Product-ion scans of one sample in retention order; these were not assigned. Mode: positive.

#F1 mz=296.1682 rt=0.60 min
strong (>30%): 296.168 236.136 193.131
weak (<5%): 209.250

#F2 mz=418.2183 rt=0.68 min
strong (>30%): 120.089 119.085
medium (5-30%): 121.092
weak (<5%): 418.218 122.095 92.058 91.054

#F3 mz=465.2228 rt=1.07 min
strong (>30%): 465.225 405.166 133.064
medium (5-30%): 433.153 331.132 233.116 208.008 184.073 83.049
weak (<5%): 387.193 385.291 175.015 117.011 55.055

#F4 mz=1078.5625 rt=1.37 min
strong (>30%): 531.273 119.085
medium (5-30%): 263.127 133.064
weak (<5%): 397.200 307.117 135.080 111.044 91.055

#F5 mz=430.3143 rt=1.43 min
strong (>30%): 311.185 255.122 207.131 181.049 109.065
medium (5-30%): 393.066 207.154 153.054

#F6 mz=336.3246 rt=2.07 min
strong (>30%): 336.324 319.299 301.289 95.086 83.086 81.070 69.070 67.055
medium (5-30%): 208.813 147.116 133.101 128.107 123.116 121.101 119.085 114.091 109.101 107.086 97.101 93.070 57.070 55.055

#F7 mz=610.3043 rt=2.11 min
strong (>30%): 565.247
medium (5-30%): 610.308 509.177 359.238 270.924 223.051 159.080 84.077 57.071
weak (<5%): 452.815 171.122

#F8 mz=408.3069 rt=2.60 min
strong (>30%): 250.177 236.161 221.174 81.019
medium (5-30%): 362.301 266.172 206.951 206.928 206.151 192.135 178.120 164.104 150.088 136.073 108.042 94.027
weak (<5%): 248.161 237.137 220.166 122.057 96.910

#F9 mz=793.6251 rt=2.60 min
strong (>30%): 266.172 250.177 236.161 221.175 81.019
medium (5-30%): 408.307 362.302 220.166 206.151 192.136 178.120 164.105 150.089 94.027
weak (<5%): 136.073 122.059

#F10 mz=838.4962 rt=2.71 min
strong (>30%): 838.496 402.163 219.174 207.040
medium (5-30%): 620.331 394.065 359.153 203.142 164.876 101.005

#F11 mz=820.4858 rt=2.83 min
strong (>30%): 820.484 384.152 219.173
weak (<5%): 810.325 803.920 704.154 602.320 488.595 379.201 356.158 203.142 185.105

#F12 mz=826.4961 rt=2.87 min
strong (>30%): 826.497 608.328 390.162 219.174
medium (5-30%): 372.154 261.145 152.006
weak (<5%): 530.276 426.408 347.160

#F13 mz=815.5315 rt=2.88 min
strong (>30%): 219.174
medium (5-30%): 334.175 206.853
weak (<5%): 787.591 417.326 57.071

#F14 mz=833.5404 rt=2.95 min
strong (>30%): 219.174 163.111 107.049
medium (5-30%): 833.533 770.504 648.320 592.263 334.174 213.090 206.903 147.080
weak (<5%): 635.137 552.346 498.220 486.221 380.182 203.143 113.996

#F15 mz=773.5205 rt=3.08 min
strong (>30%): 219.174
medium (5-30%): 191.143
weak (<5%): 592.423 203.142 175.111

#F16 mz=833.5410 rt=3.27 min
strong (>30%): 219.174
medium (5-30%): 268.056 203.143 195.101 163.111 139.039
weak (<5%): 598.349 542.282 380.180 334.174 324.118 278.113

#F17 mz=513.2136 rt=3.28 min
strong (>30%): 457.150
medium (5-30%): 462.839 344.901 250.983 233.112 146.070 89.060

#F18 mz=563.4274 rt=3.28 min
strong (>30%): 563.432 339.250 283.188
medium (5-30%): 459.561 104.107
weak (<5%): 309.849 277.734

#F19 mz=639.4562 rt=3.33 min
strong (>30%): 639.453
medium (5-30%): 622.312 361.229 223.052
weak (<5%): 359.211 224.054 105.874 89.961

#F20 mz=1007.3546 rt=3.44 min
strong (>30%): 1007.350 951.288 895.228 497.092 479.080 463.048 333.067 299.025
medium (5-30%): 520.108 481.056 333.031 317.036 315.056
weak (<5%): 227.996 226.951 115.969

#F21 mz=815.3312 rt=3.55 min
strong (>30%): 195.036 116.968
medium (5-30%): 219.174 163.111

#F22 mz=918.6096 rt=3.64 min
strong (>30%): 621.309 298.310
medium (5-30%): 509.184 433.154 279.114 223.051 147.116
weak (<5%): 565.244 453.122 271.204 207.046 207.023 83.050

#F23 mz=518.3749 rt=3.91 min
strong (>30%): 473.316 417.252 361.191 305.129 206.754
medium (5-30%): 518.377 249.068 89.060
weak (<5%): 392.678 286.735 80.904

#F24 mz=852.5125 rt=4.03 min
strong (>30%): 852.512 219.174
medium (5-30%): 416.177 384.152 370.175 356.155 321.742 282.688 274.044 242.080 203.142 180.114
weak (<5%): 180.803

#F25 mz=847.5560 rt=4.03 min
strong (>30%): 219.174
medium (5-30%): 552.341 334.175 205.158 203.143 97.065
weak (<5%): 770.509 163.112 69.071

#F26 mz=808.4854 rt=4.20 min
strong (>30%): 808.486 590.319 372.152 219.174
medium (5-30%): 519.180 344.139 329.145 260.162 140.834 103.045

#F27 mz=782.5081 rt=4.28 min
strong (>30%): 260.164 219.174
medium (5-30%): 782.509 564.339 346.175 303.170 217.158 203.142
weak (<5%): 161.096

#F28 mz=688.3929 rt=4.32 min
strong (>30%): 219.174 163.111
medium (5-30%): 203.142 179.106 147.080
weak (<5%): 137.059

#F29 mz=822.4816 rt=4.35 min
strong (>30%): 822.489 219.174
medium (5-30%): 586.324 386.168 368.157 325.151 282.146 241.155 203.142 164.006
weak (<5%): 633.336 604.333 382.173 370.173 270.182 256.167 245.150 152.006

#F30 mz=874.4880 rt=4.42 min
strong (>30%): 806.506 370.173 219.174 152.007
medium (5-30%): 588.339 500.939 241.155 203.143 89.071
weak (<5%): 450.116 127.854 125.861 62.916

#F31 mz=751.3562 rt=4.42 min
strong (>30%): 582.341 470.213 449.337
medium (5-30%): 606.062 600.348 488.227 385.910 382.183 358.088 337.216 313.083 231.174 209.030 203.840 184.073 161.096 148.110 78.936 57.070

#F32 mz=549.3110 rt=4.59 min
strong (>30%): 549.311 493.247 437.188 381.124 325.062 57.071
medium (5-30%): 121.014 89.933
weak (<5%): 435.201 204.983 182.928 89.985

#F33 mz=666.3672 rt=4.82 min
strong (>30%): 621.309
medium (5-30%): 666.364 509.184 453.121 433.152 279.115 223.051 147.116 57.070
weak (<5%): 650.831 565.246 335.178 271.205 244.997 140.994 53.060

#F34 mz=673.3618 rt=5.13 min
strong (>30%): 673.362
medium (5-30%): 625.550 407.977 308.918 208.882 208.861 183.838
weak (<5%): 112.030

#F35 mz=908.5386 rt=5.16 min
strong (>30%): 908.536 472.203 219.174
medium (5-30%): 690.368 384.153 328.090 216.100 203.142

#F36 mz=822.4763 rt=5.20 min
strong (>30%): 822.488 219.174
medium (5-30%): 386.167 207.252 203.143
weak (<5%): 790.847 604.334 565.904 504.066 262.136 260.878 189.125 184.072 152.006 147.904 139.123 120.053 91.002

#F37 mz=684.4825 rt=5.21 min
strong (>30%): 119.085
medium (5-30%): 283.954 207.156 207.133
weak (<5%): 257.103 222.870 175.112

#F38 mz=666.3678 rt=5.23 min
strong (>30%): 621.310
medium (5-30%): 666.364 509.182 453.124 433.153 279.115 271.205 241.060 223.051 208.070 147.117 57.071
weak (<5%): 663.739 443.747 385.395 178.969 159.081

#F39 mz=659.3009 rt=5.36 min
strong (>30%): 206.848 206.825 184.073
medium (5-30%): 603.824 71.021

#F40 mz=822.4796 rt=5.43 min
strong (>30%): 822.481
medium (5-30%): 207.252 184.073
weak (<5%): 780.201 633.676 240.772 138.988 83.922

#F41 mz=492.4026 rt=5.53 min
strong (>30%): 492.402 270.242
medium (5-30%): 206.893 149.023 85.101 71.086 57.071
weak (<5%): 327.372 242.211 106.876 60.086

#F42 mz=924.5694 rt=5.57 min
strong (>30%): 924.567 488.238 219.174 206.835
medium (5-30%): 833.166 706.398 384.152 328.091 242.077 216.100 203.142
weak (<5%): 581.231 532.578

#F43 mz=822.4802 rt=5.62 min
strong (>30%): 822.482 206.915
medium (5-30%): 759.270 277.901 254.883 184.073 82.877 60.033

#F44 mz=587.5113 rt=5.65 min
strong (>30%): 250.177
weak (<5%): 514.439 504.462 350.066 145.875 77.990 67.089

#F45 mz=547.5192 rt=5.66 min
strong (>30%): 210.184
medium (5-30%): 547.517 227.212 208.804 126.000

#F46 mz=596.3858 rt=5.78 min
strong (>30%): 551.328 495.265 439.202 383.139 327.077
medium (5-30%): 596.386 57.070
weak (<5%): 354.233

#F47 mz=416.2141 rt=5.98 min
strong (>30%): 120.089 119.085
weak (<5%): 363.084 253.876 199.225 145.131 88.048 75.045

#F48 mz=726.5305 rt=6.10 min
strong (>30%): 74.097
medium (5-30%): 206.816 206.793 184.073 119.085

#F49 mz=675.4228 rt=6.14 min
strong (>30%): 675.420 185.076 184.073
medium (5-30%): 186.078 125.000 86.097
weak (<5%): 87.100 60.081

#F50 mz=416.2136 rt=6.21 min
strong (>30%): 120.089 119.086
medium (5-30%): 207.163 207.141
weak (<5%): 307.787 232.943 134.871 98.991 89.060

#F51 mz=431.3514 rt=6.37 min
strong (>30%): 431.350 167.070
medium (5-30%): 413.340 226.951 208.941 207.103 193.085 189.091 177.091 165.090 165.054 158.964 151.075 90.977 81.070 71.086 57.070
weak (<5%): 203.106 179.069 137.060 85.101 83.086

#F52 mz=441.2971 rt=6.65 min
strong (>30%): 441.296
medium (5-30%): 382.040 180.798 112.032 77.970

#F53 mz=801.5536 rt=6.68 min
strong (>30%): 219.174
medium (5-30%): 207.142 184.073
weak (<5%): 411.378 86.097

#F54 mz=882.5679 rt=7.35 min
strong (>30%): 184.073
medium (5-30%): 124.999 86.097
weak (<5%): 222.088

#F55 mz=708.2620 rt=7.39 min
strong (>30%): 667.238
medium (5-30%): 702.887 651.202 411.457 117.010
weak (<5%): 182.859

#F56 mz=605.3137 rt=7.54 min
strong (>30%): 605.312 117.010
medium (5-30%): 575.307 75.000
weak (<5%): 476.166 212.758 83.049

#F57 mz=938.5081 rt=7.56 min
strong (>30%): 802.533 619.467 146.981 86.097
medium (5-30%): 743.452
weak (<5%): 837.906 492.291 313.954 89.931 71.073

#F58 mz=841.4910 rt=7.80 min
strong (>30%): 841.500 219.174
medium (5-30%): 671.094 472.705 340.208 311.917 245.238 239.914 203.143 184.073 173.857 83.050

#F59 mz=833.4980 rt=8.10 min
strong (>30%): 697.523 514.458 184.073 86.097
medium (5-30%): 638.450 186.077 185.076 146.981 125.000
weak (<5%): 87.100 71.073

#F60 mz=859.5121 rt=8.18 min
strong (>30%): 723.538 540.474 86.097
medium (5-30%): 664.462 185.076 184.073 146.981
weak (<5%): 500.473 382.684 343.867 331.710 140.838

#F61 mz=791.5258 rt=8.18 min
strong (>30%): 723.539 540.474 184.073 146.982 86.097
medium (5-30%): 664.463 185.076 125.000
weak (<5%): 540.387 461.453 243.237 216.846 176.988 155.005 117.039 111.092

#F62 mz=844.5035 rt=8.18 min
strong (>30%): 776.516 593.450 146.981 86.097
medium (5-30%): 207.259 184.071 116.903

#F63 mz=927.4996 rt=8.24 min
strong (>30%): 723.538 540.474
medium (5-30%): 664.464 146.981 86.097
weak (<5%): 523.486 383.365 344.747 261.928 196.850

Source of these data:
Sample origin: Homo sapiens
Instrument: Q-Exactive HF
Sample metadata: treatment: before mindfulness training (control); time: before training
Study: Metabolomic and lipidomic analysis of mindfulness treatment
